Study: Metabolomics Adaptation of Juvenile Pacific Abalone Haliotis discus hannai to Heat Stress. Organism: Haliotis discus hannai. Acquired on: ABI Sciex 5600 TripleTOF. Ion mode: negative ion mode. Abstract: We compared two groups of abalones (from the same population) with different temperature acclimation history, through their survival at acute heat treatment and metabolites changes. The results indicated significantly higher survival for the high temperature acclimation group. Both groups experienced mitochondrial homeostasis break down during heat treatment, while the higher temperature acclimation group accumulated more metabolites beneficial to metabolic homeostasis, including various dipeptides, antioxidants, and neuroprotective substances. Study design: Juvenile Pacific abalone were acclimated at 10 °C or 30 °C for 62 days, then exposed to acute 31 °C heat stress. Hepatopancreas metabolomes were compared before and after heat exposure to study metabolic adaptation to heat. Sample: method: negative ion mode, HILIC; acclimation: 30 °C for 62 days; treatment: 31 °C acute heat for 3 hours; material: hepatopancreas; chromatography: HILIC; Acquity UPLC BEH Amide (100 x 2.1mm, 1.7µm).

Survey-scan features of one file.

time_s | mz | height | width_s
107 | 492.251 | 2.2e3 | 8
107 | 361.158 | 2.0e3 | 7
107 | 322.091 | 2.0e3 | 12
107 | 221.165 | 1.9e3 | 8
107 | 550.476 | 1.7e3 | 4
107 | 178.062 | 1.7e3 | 5
107 | 259.054 | 1.6e3 | 14
107 | 258.158 | 1.6e3 | 8
107 | 554.317 | 1.4e3 | 13
108 | 142.057 | 1.2e4 | 5
108 | 222.054 | 9.4e3 | 13
108 | 269.205 | 7.5e3 | 8
108 | 213.171 | 6.7e3 | 16
108 | 227.212 | 6.1e3 | 11
108 | 268.205 | 5.7e3 | 4
108 | 89.028 | 5.5e3 | 13
108 | 91.044 | 5.2e3 | 3
108 | 246.056 | 5.0e3 | 6
108 | 201.026 | 4.9e3 | 10
108 | 305.190 | 4.7e3 | 8
108 | 214.155 | 4.7e3 | 43
108 | 404.114 | 4.5e3 | 6
108 | 154.954 | 4.4e3 | 12
108 | 106.046 | 4.3e3 | 8
108 | 172.966 | 4.1e3 | 10
108 | 309.186 | 4.1e3 | 39
108 | 133.002 | 3.6e3 | 3
108 | 286.126 | 3.2e3 | 6
108 | 261.149 | 3.2e3 | 8
108 | 131.041 | 3.1e3 | 32
108 | 229.167 | 3.1e3 | 28
108 | 365.214 | 3.0e3 | 19
108 | 256.042 | 2.7e3 | 15
108 | 151.047 | 2.5e3 | 21
108 | 241.229 | 2.4e3 | 22
108 | 275.047 | 2.2e3 | 13
108 | 228.171 | 1.9e3 | 9
108 | 601.246 | 1.8e3 | 12
108 | 195.159 | 1.8e3 | 7
108 | 197.003 | 1.5e3 | 9
108 | 321.186 | 1.4e3 | 13
108 | 93.038 | 1.4e3 | 16
108 | 470.168 | 1.4e3 | 16
109 | 107.055 | 1.3e4 | 8
109 | 202.082 | 1.1e4 | 5
109 | 234.055 | 1.1e4 | 8
109 | 147.052 | 9.8e3 | 9
109 | 267.057 | 9.7e3 | 8
109 | 137.992 | 5.6e3 | 7
109 | 328.051 | 5.6e3 | 8
109 | 208.074 | 5.5e3 | 7
109 | 238.060 | 5.0e3 | 5
109 | 108.026 | 3.3e3 | 9
109 | 109.034 | 3.0e3 | 8
109 | 257.010 | 2.9e3 | 19
109 | 382.133 | 2.4e3 | 5
109 | 140.041 | 2.3e3 | 5
109 | 164.042 | 2.1e3 | 12
109 | 363.196 | 1.7e3 | 25
109 | 298.170 | 1.5e3 | 23
109 | 343.301 | 1.5e3 | 8
109 | 173.125 | 1.4e3 | 8
110 | 137.033 | 7.2e3 | 25
110 | 119.055 | 4.5e3 | 4
110 | 117.934 | 3.4e3 | 64
110 | 384.127 | 3.3e3 | 5
110 | 458.245 | 2.1e3 | 31
110 | 604.227 | 1.9e3 | 8
110 | 237.005 | 1.7e3 | 8
110 | 103.060 | 1.6e3 | 9
110 | 552.299 | 1.4e3 | 5
110 | 631.404 | 1.4e3 | 10
110 | 503.322 | 1.4e3 | 11
110 | 143.042 | 8.2e3 | 5
110 | 191.028 | 8.1e3 | 14
110 | 357.099 | 7.2e3 | 6
110 | 307.118 | 5.8e3 | 5
110 | 345.095 | 4.5e3 | 3
110 | 215.024 | 3.3e3 | 8
110 | 490.324 | 3.2e3 | 7
110 | 422.221 | 3.2e3 | 5
110 | 182.058 | 3.1e3 | 6
110 | 370.117 | 2.9e3 | 5
110 | 240.048 | 2.0e3 | 4
110 | 279.115 | 2.0e3 | 9
110 | 255.101 | 1.9e3 | 8
110 | 71.017 | 1.9e3 | 11
110 | 472.312 | 1.9e3 | 3
110 | 605.230 | 1.8e3 | 15
110 | 381.078 | 1.7e3 | 8
110 | 225.018 | 1.6e3 | 11
110 | 325.016 | 1.5e3 | 9
110 | 264.026 | 1.5e3 | 5
110 | 597.268 | 1.4e3 | 8
111 | 343.097 | 7.5e3 | 5
111 | 371.059 | 5.2e3 | 11
111 | 250.050 | 4.5e3 | 13
111 | 431.105 | 2.9e3 | 5
111 | 159.037 | 2.9e3 | 5
111 | 144.964 | 2.8e3 | 27
111 | 487.171 | 2.5e3 | 5
111 | 1177.471 | 2.5e3 | 6
111 | 611.221 | 2.1e3 | 14
111 | 606.240 | 1.7e3 | 13
111 | 60.995 | 1.7e3 | 39
111 | 444.191 | 1.5e3 | 14
112 | 80.920 | 6.2e3 | 8
112 | 85.033 | 2.3e3 | 29
112 | 276.043 | 2.2e3 | 7
112 | 409.219 | 2.1e3 | 5
112 | 284.038 | 1.8e3 | 21
113 | 169.095 | 4.6e3 | 14
113 | 332.096 | 4.3e3 | 4
113 | 350.253 | 3.9e3 | 3
113 | 602.270 | 1.7e3 | 5
113 | 610.206 | 1.4e3 | 10
113 | 263.056 | 1.2e4 | 4
113 | 152.045 | 8.5e3 | 4
113 | 207.097 | 6.7e3 | 3
113 | 187.046 | 3.7e3 | 11
113 | 407.129 | 3.6e3 | 4
113 | 257.081 | 3.5e3 | 3
113 | 318.182 | 1.8e3 | 7
113 | 249.089 | 1.5e3 | 7
114 | 213.123 | 1.4e4 | 8
114 | 287.103 | 4.9e3 | 4
114 | 255.109 | 4.3e3 | 4
114 | 112.960 | 2.7e3 | 7
114 | 247.058 | 2.0e3 | 7
114 | 199.045 | 1.9e3 | 4
114 | 181.009 | 1.7e3 | 13
114 | 274.071 | 1.7e3 | 4
114 | 308.140 | 1.6e3 | 3
114 | 527.238 | 1.5e3 | 11
114 | 439.350 | 1.4e3 | 9
115 | 119.022 | 4.2e3 | 17
115 | 347.203 | 4.2e3 | 25
115 | 194.040 | 3.8e3 | 12
115 | 420.205 | 3.7e3 | 6
115 | 579.255 | 3.5e3 | 10
115 | 211.144 | 3.2e3 | 8
115 | 600.255 | 2.4e3 | 14
115 | 372.165 | 2.1e3 | 9
115 | 246.030 | 2.0e3 | 10
115 | 302.047 | 1.5e3 | 14
115 | 185.127 | 1.5e3 | 5
115 | 215.012 | 1.4e3 | 6
115 | 341.212 | 1.3e3 | 25
115 | 293.059 | 1.5e4 | 8
115 | 200.022 | 1.2e4 | 32
115 | 260.047 | 6.8e3 | 8
115 | 142.988 | 2.6e3 | 10
115 | 135.037 | 2.5e3 | 8
115 | 493.066 | 2.1e3 | 17
115 | 373.870 | 1.9e3 | 5
115 | 141.995 | 1.8e3 | 13
115 | 406.190 | 1.8e3 | 8
115 | 506.314 | 1.4e3 | 13
116 | 241.084 | 4.5e3 | 6
116 | 283.965 | 4.3e3 | 5
116 | 239.060 | 3.4e3 | 3
116 | 154.954 | 3.1e3 | 5
116 | 176.010 | 3.0e3 | 8
116 | 609.205 | 3.0e3 | 11
116 | 290.127 | 1.8e3 | 6
116 | 159.975 | 1.7e3 | 5
116 | 349.889 | 1.4e3 | 43
117 | 93.977 | 1.1e4 | 5
117 | 461.313 | 1.1e4 | 4
117 | 125.968 | 9.5e3 | 5
117 | 581.270 | 9.3e3 | 8
117 | 556.369 | 7.6e3 | 3
117 | 659.390 | 6.9e3 | 3
117 | 303.247 | 6.3e3 | 4
117 | 521.337 | 5.5e3 | 4
117 | 583.389 | 4.7e3 | 4
117 | 139.989 | 4.2e3 | 5
117 | 644.378 | 4.0e3 | 4
117 | 475.292 | 3.2e3 | 5
117 | 298.976 | 2.4e3 | 3
117 | 1175.457 | 2.4e3 | 10
117 | 597.194 | 2.4e3 | 4
117 | 599.194 | 1.5e3 | 4
117 | 91.961 | 1.3e3 | 34
118 | 204.043 | 7.8e3 | 6
118 | 405.110 | 6.4e3 | 7
118 | 595.200 | 3.5e3 | 5
118 | 401.126 | 2.4e3 | 8
118 | 338.259 | 1.4e3 | 6
118 | 550.281 | 1.3e3 | 11
119 | 531.267 | 3.8e3 | 5
119 | 519.322 | 3.7e3 | 5
119 | 301.232 | 3.4e3 | 5
119 | 209.128 | 3.3e3 | 7
119 | 238.051 | 3.2e3 | 11
119 | 175.080 | 3.1e3 | 4
119 | 257.009 | 2.5e3 | 13
119 | 657.376 | 2.5e3 | 5
119 | 912.621 | 2.3e3 | 3
119 | 502.275 | 1.6e3 | 3
